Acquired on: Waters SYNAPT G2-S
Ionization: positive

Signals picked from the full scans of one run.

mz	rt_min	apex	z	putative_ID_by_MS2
346.221	2.02	3.2e3	-
339.068	2.02	2.8e3	-
333.114	2.02	2.7e3	-
194.081	2.02	2.3e3	-
197.079	2.02	2.3e3	-
236.093	2.02	2.2e3	-
259.115	2.02	2.1e3	-
125.060	2.02	2.1e3	-
350.085	2.02	2.0e3	-
169.049	2.02	1.9e3	-
209.116	2.02	1.8e3	-
165.091	2.02	1.7e3	-
110.060	2.02	1.7e3	-
183.101	2.02	1.5e3	-
119.049	2.02	1.3e3	-
338.086	2.10	3.5e4	-
231.062	2.10	1.4e4	-
191.070	2.10	7.0e3	-
185.081	2.10	5.1e3	-
127.075	2.10	3.6e3	-
193.049	2.10	3.5e3	-
327.141	2.10	3.0e3	-
403.155	2.10	2.7e3	-
208.097	2.10	2.5e3	-
191.106	2.10	2.2e3	-
278.102	2.10	2.1e3	-
261.123	2.10	1.7e3	-
204.103	2.10	1.3e3	-
383.095	2.10	1.3e3	-
206.081	2.10	1.3e3	-
197.128	2.16	1.7e4	-
177.055	2.16	1.3e4	-
192.065	2.16	7.4e3	-
393.079	2.16	7.0e3	-
149.060	2.16	6.7e3	-
195.064	2.16	2.6e3	-
135.081	2.16	1.9e3	-
279.093	2.16	1.9e3	-
161.096	2.16	1.4e3	-
289.124	2.16	1.4e3	-
266.138	2.24	1.1e5	-
243.134	2.24	4.6e4	-
395.094	2.24	2.1e4	1
207.065	2.24	1.2e4	-
407.094	2.24	8.9e3	-
383.130	2.24	8.6e3	-
219.062	2.24	7.7e3	-
137.060	2.24	7.3e3	-
134.060	2.24	6.9e3	-
276.126	2.24	6.3e3	-
179.070	2.24	5.6e3	-
127.039	2.24	4.6e3	-
167.070	2.24	3.6e3	-
181.086	2.24	3.4e3	-
145.029	2.24	2.6e3	-
131.050	2.24	2.5e3	-
249.073	2.24	2.0e3	-
253.105	2.24	2.0e3	-
223.133	2.24	2.0e3	-
169.086	2.24	1.4e3	-
161.060	2.24	1.3e3	-
130.050	2.30	1.3e6	-
265.117	2.30	9.0e5	-	C13H16N2O4 [M+H]+
129.066	2.30	1.6e5	1
136.076	2.30	1.6e5	-
247.107	2.30	1.4e5	-
147.076	2.30	9.5e4	-
220.097	2.30	2.7e4	-
267.122	2.30	1.3e4	-
225.071	2.30	4.8e3	-
202.086	2.30	4.4e3	-
397.147	2.30	2.0e3	-
118.065	2.36	9.7e4	-
105.034	2.36	8.2e4	-
437.140	2.36	4.6e4	1
283.115	2.36	2.4e4	1
123.044	2.36	2.1e4	-
203.107	2.36	1.3e4	-
180.065	2.36	1.1e4	-
340.175	2.36	9.9e3	-
225.123	2.36	7.0e3	-
157.101	2.36	5.7e3	-
397.108	2.36	5.6e3	-
272.092	2.36	4.9e3	-
152.071	2.36	3.7e3	-
175.112	2.36	3.2e3	-
391.099	2.36	2.9e3	-
181.097	2.36	2.5e3	-
309.131	2.36	2.4e3	-
199.096	2.36	2.3e3	-
251.138	2.36	2.0e3	-
379.137	2.36	1.9e3	-
221.117	2.36	1.9e3	-
467.187	2.36	1.8e3	-
326.196	2.44	5.7e3	-
149.024	2.44	4.3e3	-
425.177	2.44	3.6e3	-
113.986	2.44	2.0e3	-
179.107	2.44	1.3e3	-
302.196	2.50	4.5e4	1
121.029	2.50	2.6e4	-
316.212	2.50	4.5e3	-
269.136	2.50	2.6e3	-
194.118	2.50	1.8e3	-
353.083	2.50	1.7e3	-
225.110	2.58	1.3e5	-
146.060	2.58	9.8e3	-
381.116	2.58	9.4e3	-
239.089	2.58	8.4e3	-
149.096	2.58	7.8e3	-
167.106	2.58	3.8e3	-
249.111	2.58	3.5e3	-
205.086	2.58	3.2e3	-
169.122	2.58	3.0e3	-
196.094	2.58	2.8e3	-
107.086	2.58	2.6e3	-
135.044	2.58	2.3e3	-
177.091	2.58	2.1e3	-
121.101	2.58	1.7e3	-
271.115	2.58	1.4e3	-
369.151	2.64	3.4e4	-
211.144	2.64	2.8e4	-
328.211	2.64	1.8e4	1
451.120	2.64	1.0e4	-
260.185	2.64	8.8e3	-
129.066	2.64	5.4e3	-
330.227	2.64	4.6e3	-
207.100	2.64	3.1e3	-
135.117	2.64	3.1e3	-
207.026	2.64	3.1e3	-
427.157	2.64	2.7e3	-
193.121	2.64	2.2e3	-
172.976	2.64	2.0e3	-
373.147	2.64	1.9e3	-
355.100	2.64	1.9e3	-
189.091	2.64	1.6e3	-
157.086	2.64	1.5e3	-
423.162	2.72	4.2e3	-
365.119	2.72	2.2e3	-
237.074	2.72	2.1e3	-
371.130	2.72	1.9e3	-
297.145	2.72	1.8e3	-
207.138	2.72	1.6e3	-
262.104	2.72	1.3e3	-
235.169	2.78	3.0e4	-
232.986	2.78	1.8e4	-
451.193	2.78	1.4e4	-
374.084	2.78	1.4e4	-
130.065	2.78	1.2e4	-
177.128	2.78	7.9e3	-
199.021	2.78	7.7e3	-
109.065	2.78	3.5e3	-
105.033	2.78	2.7e3	-
193.085	2.84	1.5e3	-
344.206	2.92	2.8e4	-
221.079	2.92	7.7e3	1
163.075	2.92	4.0e3	-
135.080	2.92	2.1e3	-
266.102	2.92	1.9e3	-
384.132	2.92	1.5e3	-
303.086	2.92	1.3e3	-
279.131	2.97	6.1e4	-
240.123	2.97	7.7e3	-
208.095	2.97	7.7e3	-
130.050	2.97	6.6e3	1
223.094	2.97	4.2e3	-
407.094	2.97	3.5e3	-
129.068	2.97	2.9e3	-
111.080	2.97	2.8e3	-
471.219	2.97	2.8e3	-
227.126	2.97	2.6e3	-
427.192	2.97	2.4e3	-
425.140	2.97	2.4e3	-
359.131	2.97	2.1e3	-
265.105	2.97	2.0e3	-
113.986	2.97	1.5e3	-
451.193	3.06	5.6e3	-
120.081	3.06	3.7e3	-
302.142	3.06	3.5e3	-
217.159	3.06	2.6e3	-
151.075	3.06	2.4e3	-
123.080	3.06	1.8e3	-
285.115	3.06	1.8e3	-
323.156	3.06	1.3e3	-
261.110	3.11	2.5e4	-
203.107	3.11	2.2e4	-	C13H15O2+
157.101	3.11	1.4e4	-
175.112	3.11	6.4e3	-
381.115	3.11	4.2e3	-
291.131	3.11	3.0e3	-
141.069	3.11	2.2e3	-
269.149	3.11	2.0e3	-
191.070	3.19	1.3e4	-
113.964	3.19	2.4e3	-
239.089	3.19	2.1e3	-
177.091	3.19	1.4e3	-
125.986	3.19	1.4e3	-
367.135	3.25	1.9e4	-
272.185	3.25	1.5e4	-
463.156	3.25	1.2e4	-
